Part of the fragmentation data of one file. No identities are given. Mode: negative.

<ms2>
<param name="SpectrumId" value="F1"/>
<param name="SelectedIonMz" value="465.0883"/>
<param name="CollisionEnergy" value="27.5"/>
<peak_mz>59.0124 71.0125 89.0499 115.0025 123.0080 125.0234 133.0132 134.8269 156.9509 169.0135 171.0178 238.9808 265.2279 331.0664</peak_mz>
<intensity>4 17 3 37 9 14 100 4 4 17 4 4 4 26</intensity>
</ms2>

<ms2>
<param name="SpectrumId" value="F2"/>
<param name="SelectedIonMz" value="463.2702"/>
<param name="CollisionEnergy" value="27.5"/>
<peak_mz>78.9577 133.0286 134.0364 135.0444 137.0233 148.9999 160.0157 161.0237 175.0392 178.0262 179.0344 193.0499 194.9880 287.2227 300.0280 301.0356 431.2437 463.2704</peak_mz>
<intensity>11 19 38 19 8 7 33 19 72 6 11 19 26 11 9 6 6 100</intensity>
</ms2>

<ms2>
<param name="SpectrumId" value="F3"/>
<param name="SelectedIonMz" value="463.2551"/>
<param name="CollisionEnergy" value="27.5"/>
<peak_mz>59.0125 71.0125 73.0282 78.9578 89.0232 99.0076 101.0232 131.0339 133.0284 149.0446 151.0026 152.9949 255.0297 256.0373 283.0248 284.0324 285.0402 286.0439</peak_mz>
<intensity>38 35 9 15 54 17 20 10 13 29 8 19 33 29 44 73 100 8</intensity>
</ms2>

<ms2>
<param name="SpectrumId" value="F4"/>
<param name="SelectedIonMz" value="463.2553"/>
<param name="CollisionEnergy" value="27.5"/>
<peak_mz>59.0125 71.0126 73.0282 78.9578 85.0283 89.0233 96.9684 101.0233 113.0234 152.9950 161.0448 255.0298 256.0374 283.0251 284.0326 285.0402 331.2126 463.2567</peak_mz>
<intensity>17 28 11 74 12 11 6 22 10 100 12 11 8 14 21 20 26 22</intensity>
</ms2>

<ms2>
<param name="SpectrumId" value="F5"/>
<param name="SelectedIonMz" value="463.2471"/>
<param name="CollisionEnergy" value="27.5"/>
<peak_mz>59.0125 78.9578 110.9842 148.9998 161.0234 167.0107 185.0216 194.9879 195.1384 209.1175 217.0020 271.0243 277.2175 295.2278 296.2316 300.0283 301.0349 463.2463</peak_mz>
<intensity>4 29 18 4 7 19 5 14 19 2 3 5 17 100 10 8 5 44</intensity>
</ms2>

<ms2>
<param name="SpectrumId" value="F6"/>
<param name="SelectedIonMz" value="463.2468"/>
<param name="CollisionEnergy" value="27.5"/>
<peak_mz>59.0124 78.9578 110.9842 113.0961 152.9949 167.0108 185.0211 195.1384 209.1181 271.0249 277.2169 295.2278 296.2311 300.0263 301.0353 463.2462</peak_mz>
<intensity>3 10 7 3 3 4 5 16 3 3 13 100 9 5 3 17</intensity>
</ms2>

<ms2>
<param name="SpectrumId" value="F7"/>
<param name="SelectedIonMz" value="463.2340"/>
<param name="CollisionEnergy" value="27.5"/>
<peak_mz>78.9578 124.0155 125.0236 152.9949 163.0396 175.0392 176.0472 193.0137 219.0291 233.1182 247.1338 248.1372 291.1238 300.0277 383.2239 401.2326 419.2444 463.2340</peak_mz>
<intensity>20 4 4 24 4 7 6 7 3 4 41 4 14 3 4 5 4 100</intensity>
</ms2>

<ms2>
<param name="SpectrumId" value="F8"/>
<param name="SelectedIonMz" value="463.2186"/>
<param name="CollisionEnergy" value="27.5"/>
<peak_mz>57.0331 59.0125 69.0333 71.0125 73.0282 85.0283 89.0231 101.0232 113.0233 119.0337 125.0231 138.0676 151.0027 153.0912 161.0449 223.1338 241.1443 403.1957</peak_mz>
<intensity>10 96 17 35 6 14 22 17 15 7 7 8 7 22 15 9 100 7</intensity>
</ms2>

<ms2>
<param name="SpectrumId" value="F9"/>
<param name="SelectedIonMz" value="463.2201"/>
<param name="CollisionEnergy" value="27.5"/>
<peak_mz>59.0125 71.0126 85.0283 113.0233 151.0028 209.1177 210.1213 227.1284 243.0297 253.0926 255.0295 271.0247 285.0406 286.0436 287.0461 300.0274 301.0350 301.1055</peak_mz>
<intensity>9 9 7 8 8 100 6 14 7 12 15 31 15 12 28 56 33 8</intensity>
</ms2>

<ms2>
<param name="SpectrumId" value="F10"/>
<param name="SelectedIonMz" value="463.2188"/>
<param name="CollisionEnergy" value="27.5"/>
<peak_mz>59.0125 71.0126 89.0232 101.0232 165.1277 183.1383 184.1417 227.1284 253.0927 271.0612 301.1079 463.2186</peak_mz>
<intensity>7 4 3 4 8 100 6 12 5 2 7 47</intensity>
</ms2>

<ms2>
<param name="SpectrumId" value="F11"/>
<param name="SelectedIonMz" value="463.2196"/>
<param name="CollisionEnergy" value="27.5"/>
<peak_mz>59.0125 71.0126 83.0490 85.0283 89.0232 101.0232 113.0232 151.0029 163.1120 209.1178 210.1212 227.1285 253.0925 255.0298 271.0249 287.0460 300.0276 301.0351</peak_mz>
<intensity>16 6 6 4 4 4 5 3 4 100 5 15 11 6 11 5 18 12</intensity>
</ms2>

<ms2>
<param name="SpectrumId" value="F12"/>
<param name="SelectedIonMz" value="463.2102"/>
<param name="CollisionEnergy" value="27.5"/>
<peak_mz>78.9577 96.9684 152.9949 171.0054 463.2103</peak_mz>
<intensity>75 6 100 3 19</intensity>
</ms2>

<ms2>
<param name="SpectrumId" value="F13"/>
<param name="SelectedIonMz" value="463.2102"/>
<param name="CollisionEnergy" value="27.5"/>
<peak_mz>59.0126 71.0126 73.0282 78.9578 85.0282 89.0232 96.9685 101.0233 113.0234 152.9950 161.0446 255.0297 283.0255 284.0327 285.0406 300.0277 331.2127 463.2083</peak_mz>
<intensity>9 12 5 64 7 4 7 10 5 100 5 5 4 5 5 5 10 11</intensity>
</ms2>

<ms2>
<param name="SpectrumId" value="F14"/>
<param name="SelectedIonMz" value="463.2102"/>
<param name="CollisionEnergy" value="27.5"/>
<peak_mz>78.9577 96.9684 152.9949 171.0055 217.0027 463.2084</peak_mz>
<intensity>57 7 100 5 2 7</intensity>
</ms2>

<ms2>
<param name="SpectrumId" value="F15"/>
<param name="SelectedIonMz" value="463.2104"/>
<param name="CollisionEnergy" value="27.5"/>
<peak_mz>78.9578 96.9684 152.9949 171.0056 463.2103</peak_mz>
<intensity>52 7 100 4 12</intensity>
</ms2>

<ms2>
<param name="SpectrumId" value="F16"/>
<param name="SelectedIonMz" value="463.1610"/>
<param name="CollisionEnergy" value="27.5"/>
<peak_mz>59.0125 71.0126 85.0284 89.0232 107.0128 109.0283 151.0027 182.0360 240.0778 241.0836 243.0304 255.0300 271.0243 286.0481 300.0272 301.0349 301.0718 301.1081</peak_mz>
<intensity>63 22 14 14 14 35 40 13 28 46 17 30 66 20 100 67 37 23</intensity>
</ms2>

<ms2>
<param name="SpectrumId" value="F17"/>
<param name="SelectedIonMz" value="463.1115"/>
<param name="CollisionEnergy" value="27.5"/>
<peak_mz>78.9577 149.0000 194.9879 195.9909 463.1116</peak_mz>
<intensity>10 36 100 2 56</intensity>
</ms2>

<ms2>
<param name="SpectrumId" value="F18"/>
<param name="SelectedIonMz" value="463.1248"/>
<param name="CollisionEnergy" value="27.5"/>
<peak_mz>59.0126 71.0126 81.0332 85.0283 95.0126 101.0234 107.0125 123.0078 125.0235 137.0231 149.9950 151.0030 255.0303 271.0245 300.0274 301.0360 355.0671 356.0704</peak_mz>
<intensity>18 4 2 3 5 2 4 4 6 3 72 11 2 5 9 6 100 7</intensity>
</ms2>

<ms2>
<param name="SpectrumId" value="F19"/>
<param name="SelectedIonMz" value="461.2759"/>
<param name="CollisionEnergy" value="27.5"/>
<peak_mz>59.0125 69.8941 69.8983 71.0125 73.0283 85.0283 89.0229 101.0231 109.0285 113.0234 119.0340 133.0650 153.0189 161.0444 171.1023 297.0632 327.2175 401.2544</peak_mz>
<intensity>100 2 2 8 4 3 5 6 2 4 2 2 3 5 2 3 5 6</intensity>
</ms2>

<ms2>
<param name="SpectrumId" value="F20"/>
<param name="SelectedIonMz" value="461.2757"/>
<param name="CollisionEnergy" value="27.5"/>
<peak_mz>59.0125 71.0125 73.0281 89.0232 101.0232 113.0232 161.0448 401.2533</peak_mz>
<intensity>100 6 2 4 5 3 4 4</intensity>
</ms2>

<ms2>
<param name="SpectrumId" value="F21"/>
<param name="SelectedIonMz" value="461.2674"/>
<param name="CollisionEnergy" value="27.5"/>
<peak_mz>78.9578 124.9999 152.9947 181.0262 199.0371 279.2328 280.2361 461.2673</peak_mz>
<intensity>20 5 5 11 4 100 9 15</intensity>
</ms2>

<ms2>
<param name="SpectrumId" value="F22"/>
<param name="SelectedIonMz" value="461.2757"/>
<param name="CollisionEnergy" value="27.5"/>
<peak_mz>59.0125 71.0125 101.0231 113.0234 161.0447 401.2540</peak_mz>
<intensity>100 4 3 2 5 5</intensity>
</ms2>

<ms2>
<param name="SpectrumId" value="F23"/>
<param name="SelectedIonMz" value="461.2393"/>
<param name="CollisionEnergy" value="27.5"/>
<peak_mz>59.0125 71.0125 73.0282 78.9578 85.0282 89.0232 99.0076 101.0232 113.0234 119.0340 149.0444 152.9945 161.0446 166.0264 179.0551 257.0816 329.1963 461.2367</peak_mz>
<intensity>100 37 13 5 14 33 6 28 15 14 7 5 10 5 6 15 10 21</intensity>
</ms2>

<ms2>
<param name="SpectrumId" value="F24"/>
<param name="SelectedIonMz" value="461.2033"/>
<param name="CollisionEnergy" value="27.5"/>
<peak_mz>59.0126 71.0124 78.9578 97.0284 101.0233 109.0648 110.9840 113.0233 163.1120 195.1386 207.1021 223.1329 225.1127 253.0926 285.0404 293.2122 294.2156 461.1995</peak_mz>
<intensity>16 8 14 9 7 32 10 7 17 7 100 6 61 15 24 78 7 48</intensity>
</ms2>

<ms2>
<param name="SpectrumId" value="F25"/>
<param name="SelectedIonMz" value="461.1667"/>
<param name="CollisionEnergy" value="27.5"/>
<peak_mz>57.0333 59.0125 81.0333 99.0440 101.0233 125.0234 153.0184 165.0184 168.0420 180.0423 183.0656 195.0657 207.0658 243.0872 317.1234 359.1341 399.1647 461.1675</peak_mz>
<intensity>100 30 10 44 24 16 4 14 11 15 37 53 3 8 3 4 5 9</intensity>
</ms2>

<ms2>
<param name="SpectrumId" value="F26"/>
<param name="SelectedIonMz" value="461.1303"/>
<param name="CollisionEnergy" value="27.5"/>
<peak_mz>59.0125 60.9918 88.9868 255.0303 268.0374 269.0448 283.0612 284.0683 285.0402 298.0850 299.0928 446.1213</peak_mz>
<intensity>6 12 100 2 12 7 5 3 9 8 5 2</intensity>
</ms2>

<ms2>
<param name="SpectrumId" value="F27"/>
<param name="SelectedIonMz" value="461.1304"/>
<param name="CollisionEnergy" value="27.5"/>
<peak_mz>59.0125 60.9918 88.9868 121.0283 240.0426 241.0512 268.0376 269.0454 284.0691 285.0406 299.0923 431.0974 446.1213</peak_mz>
<intensity>3 11 100 3 3 2 22 20 4 6 18 4 5</intensity>
</ms2>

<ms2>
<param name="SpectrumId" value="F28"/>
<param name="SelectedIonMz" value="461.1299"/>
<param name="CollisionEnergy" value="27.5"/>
<peak_mz>59.0126 60.9918 88.9868 209.0812 269.0458 284.0696 285.0407 299.0926 371.1348</peak_mz>
<intensity>4 16 100 6 7 6 5 8 2</intensity>
</ms2>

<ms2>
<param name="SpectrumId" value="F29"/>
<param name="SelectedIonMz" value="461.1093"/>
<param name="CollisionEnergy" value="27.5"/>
<peak_mz>59.0125 60.9919 88.9868 124.0159 125.0234 147.0443 168.0058 169.0134 170.0166 268.0378 269.0452 285.0404 299.0923 313.0594 314.0431 431.0993 446.1219 461.1043</peak_mz>
<intensity>11 3 29 4 73 5 8 100 3 16 11 14 9 3 3 4 7 47</intensity>
</ms2>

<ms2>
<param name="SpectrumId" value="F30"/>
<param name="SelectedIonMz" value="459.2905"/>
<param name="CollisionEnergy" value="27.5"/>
<peak_mz>107.0491 163.1120 164.1155 283.1702 284.1745 295.1705 459.2903</peak_mz>
<intensity>32 100 6 23 2 11 73</intensity>
</ms2>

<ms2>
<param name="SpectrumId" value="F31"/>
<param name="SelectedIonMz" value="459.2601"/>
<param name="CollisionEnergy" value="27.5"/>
<peak_mz>59.0125 71.0125 73.0283 85.0283 89.0232 101.0232 113.0233 119.0339 161.0447 173.0602 179.0552 217.0869 229.0859 257.1186 258.1257 399.2386</peak_mz>
<intensity>100 18 3 5 25 13 10 10 5 4 4 3 3 8 14 3</intensity>
</ms2>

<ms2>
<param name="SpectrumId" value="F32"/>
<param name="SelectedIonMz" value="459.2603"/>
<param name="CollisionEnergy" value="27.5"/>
<peak_mz>59.0125 71.0125 73.0282 83.0125 85.0283 89.0232 101.0232 113.0234 119.0492 135.0080 153.0183 161.0447 255.0660 399.2390 417.2497</peak_mz>
<intensity>100 14 5 2 5 4 9 6 12 3 4 4 10 7 7</intensity>
</ms2>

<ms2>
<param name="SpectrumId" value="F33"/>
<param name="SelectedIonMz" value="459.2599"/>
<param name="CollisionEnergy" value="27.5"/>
<peak_mz>59.0125 71.0126 85.0281 89.0231 101.0231 113.0233 417.2501</peak_mz>
<intensity>100 6 2 2 5 3 2</intensity>
</ms2>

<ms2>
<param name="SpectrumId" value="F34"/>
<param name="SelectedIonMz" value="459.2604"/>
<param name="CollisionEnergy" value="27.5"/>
<peak_mz>59.0126 61.9871 71.0126 85.0284 89.0231 101.0232 113.0232 161.0449 327.2177 399.2389</peak_mz>
<intensity>100 2 5 3 3 4 2 4 4 3</intensity>
</ms2>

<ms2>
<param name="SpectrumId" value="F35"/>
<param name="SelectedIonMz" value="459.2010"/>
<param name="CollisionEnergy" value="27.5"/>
<peak_mz>59.0126 61.9870 71.0126 73.0283 85.0285 89.0231 101.0234 113.0236 161.0454 355.1930 399.2409 423.2242 459.2031</peak_mz>
<intensity>100 7 9 3 4 4 5 3 3 2 2 7 3</intensity>
</ms2>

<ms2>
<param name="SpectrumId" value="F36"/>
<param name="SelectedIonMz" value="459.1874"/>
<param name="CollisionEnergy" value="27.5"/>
<peak_mz>59.0126 71.0125 75.0075 85.0283 87.0075 89.0232 99.0076 113.0234 165.1277 183.1384 184.1418 209.1181 213.0918 227.1288 327.1949 355.1909 415.1974 459.1878</peak_mz>
<intensity>58 24 14 22 6 5 11 24 18 100 6 8 6 11 13 15 44 37</intensity>
</ms2>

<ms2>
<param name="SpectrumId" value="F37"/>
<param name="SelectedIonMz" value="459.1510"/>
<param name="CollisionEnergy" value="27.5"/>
<peak_mz>57.0332 59.0125 71.0126 72.9918 75.0075 85.0283 87.0076 89.0232 95.0126 99.0075 101.0233 113.0233 119.0340 125.0236 165.0397 173.0445 175.0238 459.1509</peak_mz>
<intensity>5 25 29 6 40 34 9 11 4 10 7 33 4 3 13 4 5 100</intensity>
</ms2>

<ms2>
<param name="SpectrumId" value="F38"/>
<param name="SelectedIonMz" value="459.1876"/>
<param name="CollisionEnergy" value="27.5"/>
<peak_mz>59.0125 71.0125 72.9917 75.0075 85.0282 87.0075 89.0233 95.0124 99.0077 113.0233 165.1275 183.1383 209.1175 227.1285 327.1950 355.1919 415.1974 459.1871</peak_mz>
<intensity>54 28 5 12 22 8 6 6 11 25 20 100 9 10 10 12 44 36</intensity>
</ms2>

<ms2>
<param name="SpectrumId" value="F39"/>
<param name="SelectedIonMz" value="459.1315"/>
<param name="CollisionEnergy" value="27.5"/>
<peak_mz>59.0125 147.0443 149.0235 151.0027 191.0343 192.0378 297.0766 298.0808 459.1305</peak_mz>
<intensity>5 5 3 5 100 5 25 2 13</intensity>
</ms2>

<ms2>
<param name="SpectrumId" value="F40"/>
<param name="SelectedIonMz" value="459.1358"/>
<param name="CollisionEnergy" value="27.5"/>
<peak_mz>59.0125 71.0125 73.0282 82.9699 85.0284 89.0230 99.0074 116.9273 117.0183 119.0341 119.0493 119.8562 120.0525 163.0389 327.0887 341.1088</peak_mz>
<intensity>9 6 60 3 3 5 3 11 100 3 14 3 5 10 5 6</intensity>
</ms2>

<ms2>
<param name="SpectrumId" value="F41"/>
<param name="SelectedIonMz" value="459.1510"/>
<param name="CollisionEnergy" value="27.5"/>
<peak_mz>57.0332 59.0125 71.0126 72.9918 75.0075 85.0283 87.0076 89.0232 95.0126 99.0075 101.0233 113.0233 119.0340 125.0236 165.0397 173.0445 175.0238 459.1509</peak_mz>
<intensity>5 25 29 6 40 34 9 11 4 10 7 33 4 3 13 4 5 100</intensity>
</ms2>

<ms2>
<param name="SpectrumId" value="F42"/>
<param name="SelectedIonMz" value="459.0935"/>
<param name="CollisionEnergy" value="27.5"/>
<peak_mz>59.0125 121.0284 122.0319 181.0652 225.0555 313.0718 314.0748 357.0606 401.0876 402.0915</peak_mz>
<intensity>8 100 3 5 9 19 2 5 60 7</intensity>
</ms2>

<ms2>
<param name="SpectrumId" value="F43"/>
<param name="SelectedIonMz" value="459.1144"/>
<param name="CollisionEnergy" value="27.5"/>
<peak_mz>55.0176 59.0125 71.0126 72.9918 75.0075 103.0023 122.0365 129.0183 147.0289 163.0755 165.0396 166.0436 265.0724</peak_mz>
<intensity>3 11 2 3 41 2 3 10 3 15 100 2 2</intensity>
</ms2>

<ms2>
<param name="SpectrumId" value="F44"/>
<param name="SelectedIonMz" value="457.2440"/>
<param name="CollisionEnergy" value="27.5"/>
<peak_mz>59.0125 71.0126 73.0282 84.9499 85.0282 89.0231 101.0232 113.0233 161.0447 209.0815 210.0848 295.0620 397.2232</peak_mz>
<intensity>100 14 4 4 7 5 8 7 15 6 3 5 6</intensity>
</ms2>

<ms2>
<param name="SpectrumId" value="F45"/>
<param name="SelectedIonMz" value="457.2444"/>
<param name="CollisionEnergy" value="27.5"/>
<peak_mz>59.0125 71.0125 85.0281 89.0232 101.0232 113.0234 119.0339 161.0448 179.0554 251.0923</peak_mz>
<intensity>100 9 2 7 6 4 3 5 2 5</intensity>
</ms2>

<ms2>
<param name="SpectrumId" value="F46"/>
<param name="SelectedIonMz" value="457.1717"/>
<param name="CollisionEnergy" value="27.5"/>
<peak_mz>59.0125 71.0125 85.0282 89.0231 101.0233 113.0232 119.0494 125.0234 148.0521 161.0447 163.0754 168.0057 169.0134 211.0243 271.0458 272.0491 331.0666 457.1709</peak_mz>
<intensity>52 14 5 5 7 7 4 21 12 10 10 11 29 48 100 5 12 7</intensity>
</ms2>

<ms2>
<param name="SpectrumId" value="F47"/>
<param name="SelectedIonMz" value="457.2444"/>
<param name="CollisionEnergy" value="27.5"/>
<peak_mz>59.0125 71.0125 73.0282 83.0125 85.0282 89.0232 101.0232 113.0233 119.0339 153.0912 161.0451 209.0813 397.2234</peak_mz>
<intensity>100 10 4 2 3 5 6 8 2 2 2 5 3</intensity>
</ms2>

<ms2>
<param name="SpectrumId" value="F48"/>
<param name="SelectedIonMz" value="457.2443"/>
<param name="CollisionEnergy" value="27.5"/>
<peak_mz>59.0125 71.0126 73.0283 89.0231 101.0233 113.0233</peak_mz>
<intensity>100 7 2 7 3 4</intensity>
</ms2>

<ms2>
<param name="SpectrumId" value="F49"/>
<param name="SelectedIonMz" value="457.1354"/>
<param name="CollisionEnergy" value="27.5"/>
<peak_mz>55.0177 59.0125 71.0126 73.0282 87.0074 89.0232 103.0026 103.0388 121.0287 131.0341 149.0447 162.0677 177.0913 179.0705 239.0923</peak_mz>
<intensity>3 45 4 19 2 19 2 2 3 13 100 4 7 2 3</intensity>
</ms2>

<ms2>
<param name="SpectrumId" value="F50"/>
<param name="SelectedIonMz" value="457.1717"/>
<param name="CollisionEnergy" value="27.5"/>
<peak_mz>59.0125 71.0125 73.0282 89.0232 101.0232 113.0233</peak_mz>
<intensity>100 5 4 3 5 4</intensity>
</ms2>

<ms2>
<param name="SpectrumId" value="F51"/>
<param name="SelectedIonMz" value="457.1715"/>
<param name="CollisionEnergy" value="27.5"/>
<peak_mz>59.0125 71.0125 81.0333 85.0282 101.0232 123.0806 125.0235 125.0597 165.0912 209.0813 210.0847 223.0974 233.0815 234.0854 251.0922 263.0917 439.1609 457.1723</peak_mz>
<intensity>15 4 6 4 2 3 7 6 37 100 7 3 28 2 11 3 3 8</intensity>
</ms2>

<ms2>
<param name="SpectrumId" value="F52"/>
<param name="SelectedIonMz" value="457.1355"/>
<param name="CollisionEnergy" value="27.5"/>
<peak_mz>59.0125 71.0126 81.0333 85.0282 89.0234 96.9589 98.9549 101.0233 113.0233 119.0487 122.0360 125.0235 125.0600 163.0396 165.0912 209.0814 210.0847 421.2064</peak_mz>
<intensity>30 5 3 4 3 6 8 3 4 3 2 8 2 2 19 100 6 3</intensity>
</ms2>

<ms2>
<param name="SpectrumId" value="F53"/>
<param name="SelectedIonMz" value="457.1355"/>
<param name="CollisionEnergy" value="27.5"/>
<peak_mz>59.0125 71.0125 73.0282 81.0333 83.0128 85.0283 89.0232 101.0234 113.0233 119.0492 123.0807 125.0237 125.0598 163.0389 165.0913 209.0814 210.0854 295.0612</peak_mz>
<intensity>51 8 4 5 3 5 3 6 6 3 3 8 4 3 23 100 5 7</intensity>
</ms2>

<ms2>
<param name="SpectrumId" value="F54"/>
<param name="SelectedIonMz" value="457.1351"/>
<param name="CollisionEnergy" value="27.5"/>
<peak_mz>57.0331 59.0125 71.0125 81.0332 99.0439 101.0233 123.0805 125.0232 125.0596 165.0912 209.0813 210.0849 233.0813 251.0919 413.1451</peak_mz>
<intensity>3 14 3 6 3 2 2 5 6 34 100 6 22 9 10</intensity>
</ms2>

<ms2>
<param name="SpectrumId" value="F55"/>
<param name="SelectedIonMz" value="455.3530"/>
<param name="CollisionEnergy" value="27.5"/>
<peak_mz>455.3530</peak_mz>
<intensity>100</intensity>
</ms2>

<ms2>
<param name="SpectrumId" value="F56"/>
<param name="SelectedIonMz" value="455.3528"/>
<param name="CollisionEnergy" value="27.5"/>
<peak_mz>455.3527</peak_mz>
<intensity>100</intensity>
</ms2>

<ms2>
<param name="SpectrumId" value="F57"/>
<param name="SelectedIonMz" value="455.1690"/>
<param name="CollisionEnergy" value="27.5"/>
<peak_mz>59.0125 71.0125 73.0281 78.9578 89.0233 96.9684 119.0492 152.9950 165.1278 171.0057 177.0548 183.1384 184.1422 209.1175 227.0325 227.1285 363.1215 455.1689</peak_mz>
<intensity>22 6 3 52 3 3 3 55 24 9 7 100 5 3 4 43 4 88</intensity>
</ms2>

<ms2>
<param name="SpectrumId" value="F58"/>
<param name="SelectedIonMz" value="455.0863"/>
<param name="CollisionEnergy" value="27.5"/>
<peak_mz>96.9589 195.0661</peak_mz>
<intensity>100 2</intensity>
</ms2>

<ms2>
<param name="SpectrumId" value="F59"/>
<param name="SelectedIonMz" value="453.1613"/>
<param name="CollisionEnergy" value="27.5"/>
<peak_mz>59.0125 71.0125 81.0332 83.0489 85.0281 87.0074 89.0232 97.0283 99.0439 101.0232 113.0233 119.0339 123.0802 167.0703 167.1072 179.0550 347.1345 453.1608</peak_mz>
<intensity>100 53 22 36 14 12 56 31 21 33 19 22 17 34 13 18 54 23</intensity>
</ms2>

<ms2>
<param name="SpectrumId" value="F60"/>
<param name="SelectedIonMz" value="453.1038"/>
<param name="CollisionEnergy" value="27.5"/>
<peak_mz>71.0126 107.0127 111.0079 123.0077 124.0157 125.0234 136.9870 139.0026 139.0392 140.0107 151.0028 168.0058 169.0134 183.0294 297.0614 313.0565 327.0734 453.1039</peak_mz>
<intensity>4 7 4 20 22 43 2 5 9 6 8 7 49 5 2 10 3 100</intensity>
</ms2>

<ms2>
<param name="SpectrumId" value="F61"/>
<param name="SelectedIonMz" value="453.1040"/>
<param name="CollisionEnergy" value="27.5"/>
<peak_mz>71.0125 85.0283 95.0125 107.0128 111.0077 123.0077 124.0156 125.0235 136.9871 139.0029 139.0393 140.0103 151.0026 168.0054 169.0134 183.0291 313.0559 453.1036</peak_mz>
<intensity>3 2 2 7 3 16 17 30 2 4 6 4 4 5 24 3 8 100</intensity>
</ms2>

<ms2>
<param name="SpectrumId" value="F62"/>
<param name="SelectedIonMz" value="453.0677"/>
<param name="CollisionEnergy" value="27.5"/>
<peak_mz>65.0019 71.0126 95.0126 107.0127 111.0077 123.0078 124.0155 125.0234 139.0027 140.0113 168.0059 169.0135 182.9930 211.0245 271.0458 287.0775 313.0566 409.0768</peak_mz>
<intensity>6 7 9 10 66 11 5 83 100 7 7 56 7 7 9 10 37 7</intensity>
</ms2>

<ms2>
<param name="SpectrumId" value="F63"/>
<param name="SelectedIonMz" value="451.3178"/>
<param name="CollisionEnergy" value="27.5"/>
<peak_mz>59.0125 65.0383 78.9576 81.0335 83.0490 91.0174 96.9593 107.0489 109.0284 135.0076 135.0443 150.0310 151.0391 153.0186 271.0615 391.2967 392.2985 433.1301</peak_mz>
<intensity>100 2 3 3 13 4 2 5 5 4 9 3 23 7 13 33 5 3</intensity>
</ms2>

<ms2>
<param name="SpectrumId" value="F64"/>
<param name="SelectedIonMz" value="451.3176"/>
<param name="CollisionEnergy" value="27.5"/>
<peak_mz>59.0125 78.9577 81.0333 83.0490 391.2964 392.3011</peak_mz>
<intensity>100 5 5 17 45 5</intensity>
</ms2>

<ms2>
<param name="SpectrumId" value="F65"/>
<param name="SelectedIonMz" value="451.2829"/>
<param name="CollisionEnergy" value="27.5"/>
<peak_mz>78.9577 110.9842 167.0106 185.0211 283.2641 284.2679 451.2828</peak_mz>
<intensity>19 12 12 2 100 9 16</intensity>
</ms2>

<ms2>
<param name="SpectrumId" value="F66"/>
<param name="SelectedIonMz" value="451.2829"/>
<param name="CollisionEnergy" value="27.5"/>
<peak_mz>78.9577 110.9841 167.0107 185.0215 283.2641 284.2679 451.2827</peak_mz>
<intensity>13 9 11 2 100 9 19</intensity>
</ms2>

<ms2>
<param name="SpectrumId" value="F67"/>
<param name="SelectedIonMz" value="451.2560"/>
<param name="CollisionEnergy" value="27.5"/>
<peak_mz>59.0125 71.0125 73.0281 75.0073 83.0128 85.0283 89.0234 99.0076 101.0232 113.0231 141.0183 159.0291 161.0446 273.0313 317.0265 318.0275 391.2332 392.2353</peak_mz>
<intensity>100 15 6 5 3 7 3 3 14 8 5 3 16 3 4 8 41 4</intensity>
</ms2>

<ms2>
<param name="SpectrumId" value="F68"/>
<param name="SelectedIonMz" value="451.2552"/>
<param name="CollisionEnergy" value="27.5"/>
<peak_mz>59.0126 71.0126 73.0282 85.0283 89.0232 93.0334 96.9591 101.0233 113.0234 123.0442 125.0236 137.0235 138.0316 161.0447 169.0135 289.0724 313.0573 391.2343</peak_mz>
<intensity>100 26 8 15 14 9 16 20 13 9 9 15 7 14 9 11 9 25</intensity>
</ms2>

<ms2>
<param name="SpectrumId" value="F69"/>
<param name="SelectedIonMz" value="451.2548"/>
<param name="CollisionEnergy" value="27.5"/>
<peak_mz>59.0125 71.0125 73.0282 85.0282 89.0232 101.0232 113.0234 119.0338 125.0236 137.0238 161.0448 391.2337 392.2372</peak_mz>
<intensity>100 12 3 6 8 11 7 4 2 2 7 39 4</intensity>
</ms2>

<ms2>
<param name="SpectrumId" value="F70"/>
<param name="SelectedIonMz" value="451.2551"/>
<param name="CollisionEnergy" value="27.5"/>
<peak_mz>59.0125 61.9871 71.0126 73.0282 75.0075 83.0126 85.0283 89.0231 101.0233 113.0234 125.0237 137.0234 161.0448 167.0342 289.0720 391.2338 392.2372</peak_mz>
<intensity>100 2 14 4 5 3 8 3 10 6 2 3 6 6 3 47 5</intensity>
</ms2>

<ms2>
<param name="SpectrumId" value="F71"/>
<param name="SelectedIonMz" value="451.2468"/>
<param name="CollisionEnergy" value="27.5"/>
<peak_mz>78.9578 96.9684 152.9949 153.9984 171.0057 331.1549 451.2466</peak_mz>
<intensity>53 5 100 2 4 2 10</intensity>
</ms2>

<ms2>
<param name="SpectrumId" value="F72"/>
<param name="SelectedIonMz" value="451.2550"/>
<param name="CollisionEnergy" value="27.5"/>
<peak_mz>59.0125 71.0125 73.0282 85.0282 89.0232 101.0232 113.0234 119.0340 161.0448 391.2338 392.2374</peak_mz>
<intensity>100 15 4 5 10 13 7 4 8 38 4</intensity>
</ms2>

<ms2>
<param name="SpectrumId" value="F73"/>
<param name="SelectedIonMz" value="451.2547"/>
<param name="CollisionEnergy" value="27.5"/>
<peak_mz>55.0176 59.0125 71.0126 73.0282 83.0126 85.0282 87.0076 89.0232 99.0076 101.0232 113.0232 125.0231 159.0290 161.0446 233.0661 319.2124 320.2152 451.2546</peak_mz>
<intensity>9 50 77 42 18 45 7 16 20 86 32 9 10 38 6 99 8 100</intensity>
</ms2>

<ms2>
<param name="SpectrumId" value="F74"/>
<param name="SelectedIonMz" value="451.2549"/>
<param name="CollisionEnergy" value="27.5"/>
<peak_mz>55.0176 57.0333 59.0125 71.0126 73.0282 83.0126 85.0282 87.0075 89.0232 99.0076 101.0232 113.0233 125.0235 159.0293 161.0446 319.2125 320.2164 451.2549</peak_mz>
<intensity>9 6 44 77 40 19 42 6 18 19 81 29 8 6 28 100 7 89</intensity>
</ms2>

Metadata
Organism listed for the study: Indigofera bungeana
Instrument: Q Exactive
Title: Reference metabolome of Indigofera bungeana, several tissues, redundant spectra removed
